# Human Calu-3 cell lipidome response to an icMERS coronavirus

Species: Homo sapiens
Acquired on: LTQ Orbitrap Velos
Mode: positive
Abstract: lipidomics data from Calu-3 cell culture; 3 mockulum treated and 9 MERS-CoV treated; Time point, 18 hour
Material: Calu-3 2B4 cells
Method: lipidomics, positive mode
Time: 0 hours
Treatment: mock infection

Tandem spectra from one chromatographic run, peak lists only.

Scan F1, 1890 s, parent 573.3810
286.3173	215
473.4324	120
474.5752	128
488.4785	175
489.2239	177
513.4417	388
515.5591	158
537.7191	130
555.4539	999
556.4533	262

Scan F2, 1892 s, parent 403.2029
149.1354	19
150.8466	20
291.1688	60
329.2970	51
347.1694	999
348.1567	107
367.4105	23
384.3541	117
385.4099	231
386.3246	33

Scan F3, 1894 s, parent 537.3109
104.1068	34
128.9532	11
149.0450	8
181.0262	9
184.0731	15
240.0996	15
281.0514	12
282.0522	11
299.0615	8
537.3101	999

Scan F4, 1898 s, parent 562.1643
361.3478	753
362.3876	202
421.4985	206
477.2033	132
501.4695	204
515.3975	128
516.4301	546
517.4163	999
543.5637	216
544.5016	716

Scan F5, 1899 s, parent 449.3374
123.0715	71
364.4487	82
389.3362	250
391.3410	365
393.2968	217
403.3982	111
408.3450	73
413.3610	92
431.4059	999
432.3883	158

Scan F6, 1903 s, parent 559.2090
97.9748	58
114.1145	69
183.1743	94
207.9298	69
278.2514	87
278.7448	64
406.3011	71
499.3147	999
500.3194	327
521.7661	77

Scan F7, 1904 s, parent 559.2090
371.3212	88
473.7213	89
499.3999	999
500.3757	328
501.3608	134
515.4412	106
522.7773	100
540.6393	164
541.6145	283
542.2672	687

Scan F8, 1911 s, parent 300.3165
128.9222	115
179.1564	91
184.1704	104
212.2614	85
240.2416	157
245.2596	80
255.2474	151
259.2537	89
263.8333	277
283.2998	999

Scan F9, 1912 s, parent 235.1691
113.0024	98
128.1370	111
131.0458	504
150.9840	141
157.1933	375
179.0336	578
189.1180	230
191.1219	99
192.9587	319
217.2336	999

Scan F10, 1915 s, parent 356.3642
90.0965	81
112.0935	46
139.0880	45
251.2258	64
268.0033	52
271.0343	49
314.3228	61
326.2790	52
338.3828	999
339.3582	249

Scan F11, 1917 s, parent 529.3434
211.0525	91
267.1143	163
340.0853	28
361.1563	77
417.2188	999
444.2910	33
465.2597	24
472.3025	24
473.2813	875
529.3422	282

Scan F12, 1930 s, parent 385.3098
189.1422	62
217.1055	999
217.8112	52
231.1523	45
255.2711	38
273.3064	43
329.2655	60
342.1524	33
367.3747	574
368.3844	71

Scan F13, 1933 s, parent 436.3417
98.9837	134
124.9992	63
128.9538	144
149.0233	999
167.0345	104
271.3320	60
303.7175	57
339.2993	59
404.8698	59
436.3472	527

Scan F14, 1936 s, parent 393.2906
113.0524	268
114.0442	231
148.9304	797
149.9281	683
151.0079	436
280.1592	530
281.1189	999
335.3641	186
375.3507	469
376.3585	303

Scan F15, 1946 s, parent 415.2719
171.0052	54
172.0088	38
189.0161	112
190.0191	63
301.1410	265
302.1445	600
303.1472	169
415.2722	999

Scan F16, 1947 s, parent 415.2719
170.9971	45
189.0622	59
229.1383	124
255.1599	44
301.2363	413
302.1808	999
303.2177	401
331.3052	64
373.3698	47
397.4439	399

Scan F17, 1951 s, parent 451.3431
223.1711	77
295.2983	99
333.2188	138
366.2218	89
367.1908	74
391.3978	95
409.2056	85
415.4189	214
433.3458	999
434.4922	358

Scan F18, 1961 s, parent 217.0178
111.1305	64
155.1559	515
157.1342	223
158.0889	162
160.1698	123
161.1990	231
173.0804	999
175.8802	55
189.1104	36
199.1460	590

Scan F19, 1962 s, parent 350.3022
104.0249	49
112.0714	49
128.9536	100
140.9963	44
157.1254	58
278.1491	55
288.8586	47
296.2747	64
320.2920	999

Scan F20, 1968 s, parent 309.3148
97.1186	225
109.1034	209
212.2232	254
226.2601	190
240.2667	383
249.2471	197
254.1965	369
263.3248	179
273.2649	228
291.3230	999

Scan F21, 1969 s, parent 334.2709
111.0736	77
115.0426	100
121.1220	80
165.1909	85
249.7218	109
275.2845	105
276.9440	114
307.2374	114
316.2998	999
317.2486	378

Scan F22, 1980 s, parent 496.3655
184.0732	94
322.3464	414
323.3501	297
324.3533	999
340.3574	120
341.3601	92
342.3636	331
422.3294	99
478.3553	176
496.3674	130

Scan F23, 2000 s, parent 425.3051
99.0820	118
301.2248	68
313.2021	81
341.2733	291
365.3591	141
369.2407	999
389.3861	91
406.7010	103
407.3439	634
408.3896	159

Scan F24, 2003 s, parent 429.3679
311.3214	150
318.9482	999
341.0757	901
342.0584	210
358.9686	159
371.0471	220
384.4420	210
393.2990	126
411.3141	623
412.3113	291

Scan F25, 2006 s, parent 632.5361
364.3331	42
475.4629	43
476.4000	110
477.4998	166
478.4107	80
518.4099	208
519.4236	999
520.4366	753
614.6746	44
616.6525	63

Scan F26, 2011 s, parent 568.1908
371.1239	456
507.5321	98
508.6039	54
509.5511	50
510.5039	77
512.4205	54
519.2325	999
549.6639	142
550.5724	130
551.5320	212

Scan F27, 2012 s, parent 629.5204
363.3217	41
364.4311	35
431.4829	112
475.5128	141
476.5109	151
487.5008	39
517.4815	382
518.4994	999
543.5878	87
615.6514	42

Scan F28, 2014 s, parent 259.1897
129.1053	198
146.1852	54
147.0233	999
157.1007	42
175.1892	32
185.1270	67
199.1078	69
214.1636	56
231.2156	127
241.1354	559

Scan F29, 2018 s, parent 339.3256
111.1464	73
125.0915	115
151.1172	118
171.1113	80
225.2177	126
255.0916	138
279.2186	97
303.3320	310
321.2457	999
322.3416	168

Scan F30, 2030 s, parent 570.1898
372.0815	75
373.1207	303
485.2267	79
505.1472	114
511.8186	76
520.2554	152
521.1604	999
551.5094	115
552.4269	329
553.4352	268

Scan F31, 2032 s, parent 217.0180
69.0181	74
111.0574	70
114.1529	145
129.9877	87
135.0192	124
147.0165	170
154.9696	950
157.1027	699
173.1590	866
199.2024	999

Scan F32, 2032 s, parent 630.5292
432.3395	24
433.3473	16
475.4004	23
476.4043	55
477.4084	28
489.4030	10
518.4031	138
519.4058	155
545.4737	12
630.5283	999

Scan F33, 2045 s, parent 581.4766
129.1261	32
185.0572	150
451.4272	32
469.4388	999
470.4442	208
521.4727	47
523.4360	32
536.7278	33
563.6212	140
564.5266	58

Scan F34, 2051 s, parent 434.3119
321.1223	225
322.0382	212
322.9064	772
349.2176	446
368.3258	355
375.2823	282
376.2600	613
416.4443	999
417.4543	957
426.2109	314

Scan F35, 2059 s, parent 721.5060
184.1686	866
406.2533	385
590.2209	553
623.4951	640
636.5614	495
648.8503	355
664.5513	362
677.2894	399
703.7607	999
704.8158	513

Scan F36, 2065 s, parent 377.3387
123.1168	19
128.9535	113
137.0196	18
148.1772	15
203.1254	14
240.0149	16
362.3334	17
377.3394	999

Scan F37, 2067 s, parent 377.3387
123.0371	105
265.2455	111
289.2138	108
292.1179	99
293.1266	212
317.1206	196
334.3134	103
342.3393	94
359.3671	999
360.7140	143

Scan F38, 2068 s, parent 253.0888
123.0756	94
155.0435	80
169.0337	76
177.0794	163
193.0696	461
194.9138	213
207.1252	212
210.9193	694
217.2352	139
235.1351	999

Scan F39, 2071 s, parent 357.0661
184.2065	32
212.2373	28
266.9979	37
267.9998	25
268.9964	123
285.0096	62
286.0103	54
287.0063	279
338.3766	43
357.0673	999

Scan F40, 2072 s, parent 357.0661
212.1841	187
240.2980	113
266.9986	97
269.0214	999
285.0270	135
286.1724	98
287.1626	458
338.3647	345
339.4067	519
341.1605	117

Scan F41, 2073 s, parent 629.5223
363.2740	18
431.3367	186
461.3346	25
475.3992	79
487.3993	26
517.3973	334
543.4616	77
557.4774	11
614.4989	17
629.5222	999

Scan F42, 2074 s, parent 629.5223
364.3216	40
431.4177	222
461.3706	56
475.5228	55
487.4830	73
500.5027	16
517.4643	999
518.5695	25
543.5574	153
599.6050	21

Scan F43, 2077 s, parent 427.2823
110.9825	131
129.0039	157
185.0586	144
269.1360	999
287.1818	215
315.2133	424
367.1899	113
382.4141	204
409.3531	436
410.3937	140

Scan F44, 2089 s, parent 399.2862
99.0440	329
111.0434	351
128.9532	390
173.0964	281
199.0733	999
269.1915	269
270.3155	253
337.3084	252
340.8808	267
381.3160	703

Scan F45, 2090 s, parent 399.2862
199.0895	167
255.1964	240
273.2780	87
293.3362	75
299.1613	798
311.2060	79
325.1486	69
337.3723	445
363.4149	98
381.4245	999

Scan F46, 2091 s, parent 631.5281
432.3397	99
433.3428	38
475.3994	42
476.4023	124
477.4052	37
517.3988	42
518.4006	203
519.4033	108
544.4654	46
631.5301	999

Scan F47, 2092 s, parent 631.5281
431.4083	86
432.3889	182
433.3655	58
476.4537	64
488.4583	71
517.5095	267
518.4631	999
519.4173	406
544.5281	152
545.5209	64

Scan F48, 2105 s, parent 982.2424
340.0178	132
559.5476	31
608.2587	999
614.0309	29
626.1720	447
631.5765	40
897.5244	54
948.8275	31
964.3770	36
965.3243	81

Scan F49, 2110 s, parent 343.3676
163.1099	91
187.1903	231
229.2891	136
240.3004	108
247.2445	92
259.1272	90
282.3357	119
295.3063	121
325.3957	999
326.2348	347

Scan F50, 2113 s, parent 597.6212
298.3301	586
299.3203	999
300.3672	329
486.5575	45
512.5068	29
513.2303	32
541.5355	34
553.5082	39
579.5272	163
580.5646	242

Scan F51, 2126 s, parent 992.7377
277.2039	571
295.1810	592
351.3035	418
515.4062	421
517.3828	285
533.4123	229
535.3600	330
627.5345	718
645.5563	999
663.6547	260

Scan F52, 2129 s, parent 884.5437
184.1554	118
283.3055	230
284.1930	235
623.6771	205
624.5007	153
675.5246	145
764.6832	149
797.5786	999
800.0162	193
825.9347	182

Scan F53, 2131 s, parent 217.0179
111.0792	110
129.0044	120
129.9419	118
132.9918	87
154.9810	999
157.0775	598
158.0633	118
173.0121	763
175.0139	119
199.1042	805

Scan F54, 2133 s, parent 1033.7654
813.6567	277
872.7787	220
887.1908	256
911.6577	416
913.7825	999
946.9708	288
948.7254	997
973.9608	319
998.1343	509
1015.7413	266

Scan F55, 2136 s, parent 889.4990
385.3784	29
407.3090	121
487.3129	29
505.3221	999
506.3691	16
801.8035	13
802.7707	11
804.4460	23
871.5796	101

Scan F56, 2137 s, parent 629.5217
364.2787	72
431.3363	325
432.3397	518
475.3974	232
476.4023	285
488.4029	65
517.3976	357
518.4008	999
544.4634	236
629.5186	816

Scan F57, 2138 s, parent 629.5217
431.4397	96
432.3649	180
475.5475	102
476.5053	133
488.5347	90
517.4653	327
518.4758	999
519.5698	107
544.5298	163
613.6191	80

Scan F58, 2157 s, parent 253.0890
129.0258	98
177.0954	76
193.1188	599
195.0232	327
196.9869	124
207.2402	66
210.9925	495
217.2255	220
235.1884	999
236.1588	120

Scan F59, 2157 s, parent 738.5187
124.9996	45
184.0733	999
185.0768	260
186.0776	110

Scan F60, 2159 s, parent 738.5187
183.9804	999
184.9867	272
186.0644	111
480.4108	20
597.7452	34
678.6694	22
679.6352	24
694.3950	19
719.3541	31
720.7058	48

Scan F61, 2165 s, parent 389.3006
109.0952	81
279.2564	87
293.2464	99
329.1620	66
330.8879	106
344.2509	110
353.3279	167
354.3997	264
371.4062	999
372.3356	201

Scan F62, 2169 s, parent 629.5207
431.3487	311
461.3415	51
475.5565	84
487.5401	59
517.3977	999
518.4870	158
543.5262	156
544.5450	42
570.4969	56
612.4429	62

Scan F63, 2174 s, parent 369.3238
100.9714	13
104.9919	17
112.0757	35
128.9535	18
134.1386	12
280.9401	14
324.3227	22
327.0785	45
351.3445	405
369.3235	999

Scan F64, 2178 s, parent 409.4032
109.0094	108
111.0821	80
151.0847	141
165.1320	93
193.1284	98
335.2749	66
349.3209	65
373.4367	285
391.3564	999
392.3427	156

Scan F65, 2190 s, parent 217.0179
114.9500	72
129.0513	76
147.1947	112
155.1033	999
157.0717	546
173.0727	814
175.0643	202
176.1697	80
189.1799	62
199.1417	899

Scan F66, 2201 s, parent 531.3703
337.2932	150
349.3951	201
446.2363	188
447.0340	162
473.4420	348
487.3263	407
488.4301	750
489.4706	173
496.4062	184
513.4861	999

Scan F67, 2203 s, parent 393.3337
123.0989	113
149.9613	92
277.3191	175
279.2071	73
280.2415	99
281.1574	126
335.4066	104
351.3864	69
375.4133	999
376.3247	339

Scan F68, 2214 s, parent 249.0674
97.0612	87
135.1254	149
161.1581	384
176.0736	497
177.0647	105
189.1397	126
191.2045	95
193.1527	199
207.1755	249
231.1742	999

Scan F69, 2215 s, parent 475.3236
306.1312	24
307.1354	25
361.1928	89
362.1960	614
363.1987	882
376.2595	23
417.2565	17
418.2581	284
419.2614	999
475.3245	244

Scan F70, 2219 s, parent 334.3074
107.1195	394
109.1038	380
129.0518	304
193.1461	257
248.9890	435
259.2648	367
275.0313	699
298.1982	329
316.2661	425
317.1722	999

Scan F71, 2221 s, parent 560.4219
437.4343	36
473.4209	118
499.3913	999
500.4590	93
501.4056	35
517.4210	952
518.4547	98
525.2424	26
542.4700	216
543.5963	107

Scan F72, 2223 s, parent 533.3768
459.5107	38
473.5300	999
474.4328	202
475.4745	49
491.7372	45
497.6504	40
501.8481	59
515.5000	310
516.4843	300
525.0928	66

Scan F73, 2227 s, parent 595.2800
239.2666	573
322.1159	269
371.1870	40
510.2733	30
535.4631	41
551.2941	40
563.4521	37
576.9062	82
577.7065	278
578.3433	999

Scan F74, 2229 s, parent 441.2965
269.2573	233
277.2377	100
301.2268	159
315.1668	999
329.2926	219
367.3109	219
381.2929	228
405.4061	187
423.3143	662
424.3660	266

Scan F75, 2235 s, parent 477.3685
153.1039	116
154.9935	124
377.7501	173
419.2466	191
420.2496	205
421.3305	360
432.9417	123
441.4718	217
459.4728	999
460.4129	639

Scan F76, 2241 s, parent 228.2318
80.9603	95
127.9439	343
128.9130	97
155.0847	117
168.1542	251
169.0461	372
170.2035	97
193.2046	237
210.1755	999
211.2136	542

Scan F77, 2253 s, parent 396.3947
221.1582	67
309.2492	132
310.8742	113
325.3037	85
336.1858	91
350.3495	245
354.9140	111
360.4386	159
378.4209	999
379.3526	413

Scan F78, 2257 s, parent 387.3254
90.9952	21
133.1185	25
173.0386	67
201.0402	999
201.9703	78
219.1302	97
255.0953	30
329.1620	34
369.3906	136
370.3021	63

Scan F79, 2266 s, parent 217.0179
111.1267	77
115.0189	45
135.0060	46
155.0511	867
157.1112	430
158.0904	115
161.1928	43
173.0231	999
174.8912	44
199.1142	921

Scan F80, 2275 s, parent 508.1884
237.0068	296
423.1334	21
434.4844	15
447.4247	21
448.3860	16
449.4373	22
459.1397	999
489.5917	35
490.4237	164
491.4924	109

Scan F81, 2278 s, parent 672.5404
363.4256	37
475.4666	473
501.5317	93
518.5116	37
556.6108	39
560.4916	999
612.6504	264
613.6561	93
655.5458	46
657.6921	43

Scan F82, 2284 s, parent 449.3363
151.1361	359
165.1164	288
249.1800	261
389.3829	574
390.4355	432
391.4016	642
413.4912	610
417.4249	468
432.4899	999
433.3879	258

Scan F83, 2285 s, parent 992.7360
277.1960	378
291.2427	862
517.5264	337
627.6208	279
631.5630	999
641.5128	564
645.5576	307
649.4868	395
922.0598	268
975.8333	411

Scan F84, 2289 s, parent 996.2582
340.0973	149
594.4489	27
622.2744	999
640.3600	551
641.5560	34
856.7676	53
911.3467	127
954.8556	25
978.1766	43
979.2405	41

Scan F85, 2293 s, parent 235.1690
117.0445	85
123.1086	224
157.1067	91
161.1620	181
176.0713	107
177.1078	221
189.1233	184
192.9326	732
207.1941	222
217.1389	999

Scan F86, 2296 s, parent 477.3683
204.1634	62
305.2203	56
415.2878	122
419.2826	167
421.4352	79
431.5141	108
434.3909	136
441.4408	76
459.4550	999
460.3860	213

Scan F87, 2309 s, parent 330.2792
149.1687	117
207.1322	220
245.0612	268
252.9546	380
254.0560	160
255.0594	186
270.2438	999
286.1570	111
312.2891	406
313.2560	911

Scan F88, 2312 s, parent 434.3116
311.2186	999
320.9959	587
323.0721	740
324.9825	307
349.1405	333
375.3627	351
376.3330	417
416.2750	925
417.4078	719
423.7754	271

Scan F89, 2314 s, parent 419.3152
85.0607	228
113.0926	76
127.0360	775
141.0881	74
148.9660	79
261.1001	118
275.1109	999
289.1169	127
293.1523	356
307.1868	36

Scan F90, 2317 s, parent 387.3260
148.9796	21
173.0491	62
201.0553	999
202.0545	44
203.1345	14
219.1581	68
255.1492	20
327.2658	17
369.4247	405
370.3916	24

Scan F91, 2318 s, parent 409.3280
123.1485	58
157.0510	73
249.2250	64
321.2487	60
335.2593	64
348.4148	62
349.3469	163
364.3822	64
373.4137	169
391.3867	999

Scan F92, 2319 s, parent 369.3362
95.0674	267
97.0671	175
109.0178	267
111.0603	196
295.2422	449
313.3513	709
324.3089	634
341.3264	999
351.2066	632
352.3204	183

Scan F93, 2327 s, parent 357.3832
169.1717	532
179.1972	551
189.1860	472
245.2226	710
265.2352	482
267.9448	410
269.1907	999
273.2812	719
287.0920	577
340.3601	391

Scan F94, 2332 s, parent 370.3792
111.0440	79
116.9678	195
128.9529	82
129.0547	45
195.0361	999
196.0401	39
268.9508	67
310.9980	74
329.0083	57
353.3608	434

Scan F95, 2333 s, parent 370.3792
129.0958	125
147.0102	56
241.1097	97
259.1589	340
315.2324	91
326.2561	212
329.0924	204
353.3615	999
355.0229	609
356.1946	54

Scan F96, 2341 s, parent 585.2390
174.9053	41
211.2144	274
340.0327	218
500.4576	44
524.6188	34
565.9847	30
566.7227	72
567.6198	304
568.3495	999
576.5869	31

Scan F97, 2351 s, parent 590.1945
254.2596	68
392.3317	76
449.4643	68
451.3611	85
474.3807	91
529.5600	127
530.4236	103
571.5883	188
572.7151	364
573.4939	999

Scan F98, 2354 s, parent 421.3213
85.0462	362
127.0108	658
128.0957	399
275.2825	421
276.2233	715
277.1732	999
294.2817	228
295.2426	256
376.3737	796
404.4300	348

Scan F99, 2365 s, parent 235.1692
135.0964	167
137.1369	308
161.1210	172
175.1073	230
176.1077	117
179.1160	179
191.1624	226
193.0006	545
217.1102	999
218.0796	205

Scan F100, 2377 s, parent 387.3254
173.1304	77
201.0842	999
202.0258	85
217.2325	28
219.1121	122
233.2498	17
243.2918	21
255.2384	17
331.2407	38
370.3721	104

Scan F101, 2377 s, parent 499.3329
164.9203	17
387.2083	148
443.2708	999
499.3333	144

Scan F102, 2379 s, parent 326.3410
175.0621	208
238.1114	149
240.9732	178
250.9317	999
266.2815	321
290.0800	149
298.3409	214
308.3228	960
309.3062	565
318.3145	127

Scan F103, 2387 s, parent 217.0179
111.0402	76
115.1087	39
119.0968	32
135.0881	64
155.0889	532
157.1730	595
158.0204	177
173.0638	982
188.1739	67
199.1591	999

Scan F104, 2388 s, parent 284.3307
109.0330	54
123.0748	44
223.1866	47
224.1531	59
229.2250	100
243.1925	60
248.2094	54
249.2368	53
267.3020	252
284.3282	999

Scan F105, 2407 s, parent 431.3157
98.9839	999
125.1320	92
149.0235	378
208.9530	185
210.9498	100
311.2575	61
312.2970	70
319.1450	300
361.0290	50
375.2075	937

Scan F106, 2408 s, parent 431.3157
125.0362	325
141.0866	159
273.2070	100
289.1727	205
307.2101	169
318.9757	144
321.0247	286
375.2597	999
413.4275	205
414.3433	78

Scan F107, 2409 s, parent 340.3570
82.0454	71
88.0283	86
191.1971	104
252.2206	62
267.1918	66
268.3063	118
284.3354	999
296.3316	581
312.2962	72
322.3050	313

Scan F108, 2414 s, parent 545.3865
460.0406	174
485.2470	360
487.3608	719
489.4604	204
500.4127	171
503.9319	180
510.2469	325
526.4154	188
527.5186	999
528.5178	379

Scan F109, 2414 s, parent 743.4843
120.9660	788
195.0026	140
285.2424	580
311.2581	912
313.2735	999
339.2894	570
405.2010	441
431.2164	676
433.2319	570
459.2484	532

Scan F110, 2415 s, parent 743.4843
311.2327	71
313.3024	85
405.2518	386
431.2660	999
433.2731	668
459.2910	612
683.5991	24
684.5020	33
685.4202	27
725.4987	118

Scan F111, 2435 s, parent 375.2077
123.1162	19
128.9538	35
149.0953	19
232.0354	15
263.0834	168
268.7105	13
302.1938	17
319.1457	724
320.1485	32
375.2083	999

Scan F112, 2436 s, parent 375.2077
149.0510	43
167.0789	50
293.1776	54
315.1369	32
316.3582	46
319.1664	999
320.1662	124
339.3682	42
357.3765	314
358.4049	71

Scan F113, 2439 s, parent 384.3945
91.1246	71
102.9884	95
183.0074	59
310.3637	488
323.3355	999
324.2365	98
337.3019	105
338.3685	119
366.3459	483
367.3325	268

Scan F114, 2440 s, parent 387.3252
149.0035	18
173.0497	108
201.0861	999
202.0074	87
217.1713	59
219.1109	88
243.1250	57
329.1822	17
369.3606	115
370.3451	17

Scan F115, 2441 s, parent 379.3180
95.0852	999
97.1008	519
109.1007	945
123.0808	470
123.1166	852
127.0865	396
128.9531	502
137.1330	805
297.3255	725
361.3596	423

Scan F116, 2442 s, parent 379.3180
109.0019	103
110.9931	89
151.0942	93
183.2185	92
197.1474	90
295.2526	99
309.3538	92
343.3728	202
361.2816	999
362.2768	162

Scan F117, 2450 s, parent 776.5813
183.9920	999
577.7178	97
591.7057	120
630.8015	16
635.5504	28
691.3845	15
715.4180	18
742.7083	36
758.7426	521
759.6520	41

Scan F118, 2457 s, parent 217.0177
85.0331	71
111.0604	136
115.0356	63
130.0998	72
155.0406	999
157.1061	375
173.1516	477
175.1642	111
189.1056	62
199.1776	892
